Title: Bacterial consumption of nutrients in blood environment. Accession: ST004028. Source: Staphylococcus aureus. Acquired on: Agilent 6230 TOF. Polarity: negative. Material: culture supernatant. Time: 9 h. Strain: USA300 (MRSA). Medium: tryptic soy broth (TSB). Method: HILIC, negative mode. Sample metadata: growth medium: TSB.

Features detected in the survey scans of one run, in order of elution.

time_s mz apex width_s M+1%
160 685.244 3.2e4 10 35
160 242.076 1.7e4 16 -
160 197.894 1.5e4 24 -
160 239.074 1.3e4 11 -
160 581.092 1.1e4 16 -
160 282.963 1.0e4 18 -
160 553.118 9.3e3 29 -
160 326.990 7.4e3 28 -
160 504.055 7.3e3 28 -
160 759.366 5.3e3 16 -
161 550.024 2.5e4 13 18
161 587.254 2.3e4 62 -
161 166.968 1.9e4 32 -
161 887.919 1.5e4 14 -
161 362.026 9.1e3 41 -
161 171.010 8.8e3 34 -
161 564.206 7.6e3 10 -
161 435.032 7.3e3 13 -
161 529.127 7.0e3 13 -
161 588.265 6.8e3 10 -
161 198.895 5.8e3 19 -
161 985.897 5.7e3 11 -
161 263.015 5.6e3 17 -
162 572.006 4.5e4 17 14
162 114.933 2.8e4 41 -
162 277.033 1.9e4 18 -
162 568.200 1.6e4 14 -
162 356.068 1.5e4 9 -
162 388.065 1.3e4 22 -
162 516.228 8.5e3 9 -
162 603.074 6.6e3 18 -
162 417.073 6.5e3 10 -
163 142.928 2.9e4 91 -
163 133.922 2.3e4 83 -
163 612.158 1.7e4 19 32
163 1057.886 1.3e4 5 -
163 455.102 1.2e4 4 -
163 337.054 9.6e3 16 -
163 498.055 9.2e3 11 -
163 941.314 9.2e3 17 -
163 278.046 8.8e3 8 -
163 524.162 8.3e3 6 -
163 499.133 8.1e3 14 -
163 522.092 7.6e3 16 -
163 396.083 5.9e3 10 -
164 400.075 4.0e4 18 -
164 1007.878 8.3e3 13 -
164 174.946 6.7e3 30 -
164 184.983 6.5e3 24 -
164 1009.159 6.5e3 14 -
164 474.110 5.6e3 8 -
165 789.941 2.0e4 17 17
165 1053.873 1.4e4 28 28
165 376.053 1.1e4 20 -
165 113.933 7.4e3 40 -
165 421.109 6.4e3 16 -
166 115.920 4.2e4 87 -
166 1055.891 3.2e4 55 -
166 813.211 2.2e4 15 36
166 911.184 2.0e4 13 37
166 691.964 1.5e4 16 -
166 523.090 1.3e4 9 -
166 130.928 1.1e4 64 -
166 909.900 1.0e4 15 -
166 567.185 9.7e3 35 -
166 811.925 7.5e3 16 -
166 240.995 7.2e3 25 -
167 124.998 1.6e4 74 -
167 625.224 1.3e4 14 34
167 453.995 1.0e4 12 -
167 1031.143 1.0e4 14 44
167 401.078 7.6e3 8 -
167 173.009 7.5e3 46 -
167 554.242 7.0e3 13 -
167 1021.601 6.9e3 13 -
167 791.228 6.3e3 15 -
167 498.063 6.0e3 4 -
168 595.272 4.6e4 13 40
168 424.114 2.1e4 16 -
168 474.030 1.9e4 17 -
168 426.105 1.8e4 12 -
168 234.030 1.8e4 63 -
168 593.988 1.0e4 17 -
168 138.859 8.4e3 31 -
168 933.167 8.4e3 14 -
168 1129.120 6.7e3 16 48
168 610.143 6.0e3 14 -
169 406.075 3.1e4 24 -
169 271.989 3.0e4 36 -
169 513.194 2.2e4 13 -
169 495.086 1.5e4 10 -
169 231.931 1.5e4 39 -
169 1057.899 1.4e4 43 -
169 554.182 1.4e4 18 -
169 582.282 1.2e4 17 -
169 357.104 1.2e4 4 -
169 715.232 1.2e4 13 37
169 514.183 9.8e3 10 -
169 611.175 9.2e3 10 -
169 428.114 8.5e3 11 -
169 496.012 8.2e3 14 -
169 456.130 7.1e3 10 -
169 225.059 7.0e3 16 -
169 713.947 6.2e3 15 -
169 835.191 6.0e3 10 -
169 509.143 6.0e3 7 -
169 1151.103 5.9e3 11 -
169 273.988 5.5e3 22 -
170 338.075 1.6e4 12 -
170 568.263 1.2e4 16 -
170 495.091 1.2e4 13 -
170 617.251 7.1e3 12 -
170 364.109 7.0e3 11 -
170 504.152 6.2e3 24 -
170 440.096 6.0e3 5 -
170 171.064 5.6e3 110 -
170 429.116 5.4e3 7 -
171 385.134 3.6e4 15 24
171 215.032 2.2e4 12 -
171 395.059 2.1e4 19 -
171 455.113 1.4e4 30 -
171 319.088 1.1e4 13 -
171 362.110 1.0e4 12 -
171 417.077 8.8e3 9 -
171 772.757 8.1e3 23 -
171 326.133 7.5e3 13 -
171 324.083 6.0e3 9 -
171 539.142 5.9e3 14 -
171 479.116 5.4e3 7 -
172 652.799 2.0e4 27 -
172 554.822 1.9e4 29 -
172 211.029 9.3e3 43 -
172 515.134 9.0e3 16 -
172 540.154 8.0e3 6 -
172 710.247 7.4e3 18 -
172 367.102 7.2e3 20 -
172 445.096 6.9e3 17 -
172 438.171 6.6e3 15 -
173 137.967 2.0e4 119 -
173 312.060 1.3e4 13 -
173 674.781 1.1e4 25 -
173 154.966 1.1e4 84 -
173 471.112 9.5e3 34 -
173 371.047 9.4e3 14 -
173 486.136 7.6e3 8 -
173 464.166 6.8e3 6 -
173 421.019 6.3e3 4 -
173 126.997 6.2e3 54 -
173 377.083 5.7e3 6 -
173 269.129 5.3e3 22 -
174 216.927 2.1e4 56 -
174 462.173 1.0e4 14 -
174 410.091 7.4e3 6 -
174 387.132 7.3e3 9 -
174 410.163 7.3e3 7 -
174 570.156 6.5e3 7 -
174 169.833 5.4e3 31 -
174 601.258 5.3e3 4 -
175 611.266 3.7e4 14 39
175 246.064 3.0e4 12 -
175 234.988 2.7e4 106 -
175 765.211 2.5e4 15 34
175 434.863 2.2e4 38 -
175 336.886 1.8e4 51 -
175 308.089 1.7e4 13 -
175 709.243 1.7e4 15 -
175 885.169 1.5e4 14 -
175 456.845 1.3e4 39 -
175 381.117 9.7e3 7 -
175 357.114 9.4e3 13 -
175 492.183 8.1e3 27 -
175 669.239 7.5e3 6 -
175 314.054 7.4e3 15 -
175 696.762 5.9e3 28 -
175 438.162 5.8e3 11 -
175 494.174 5.8e3 18 -
176 279.048 4.1e4 11 -
176 250.058 1.4e4 14 -
176 248.057 1.2e4 6 -
176 576.804 1.1e4 36 -
176 1005.127 8.7e3 16 -
176 453.136 5.6e3 4 -
177 907.150 8.9e3 15 36
177 427.102 8.0e3 11 -
177 84.976 5.8e3 74 -
177 514.803 5.7e3 43 -
177 507.260 5.6e3 10 -
177 329.160 5.4e3 9 -
178 295.015 2.6e4 13 -
178 295.061 1.7e4 17 -
178 540.148 1.1e4 12 -
178 328.185 1.1e4 34 -
178 181.022 8.7e3 90 -
178 456.151 8.7e3 10 -
178 165.022 8.6e3 13 -
178 397.088 6.9e3 8 -
178 496.145 6.5e3 11 -
178 297.012 6.4e3 6 -
178 353.081 6.3e3 18 -
178 573.243 6.2e3 10 -
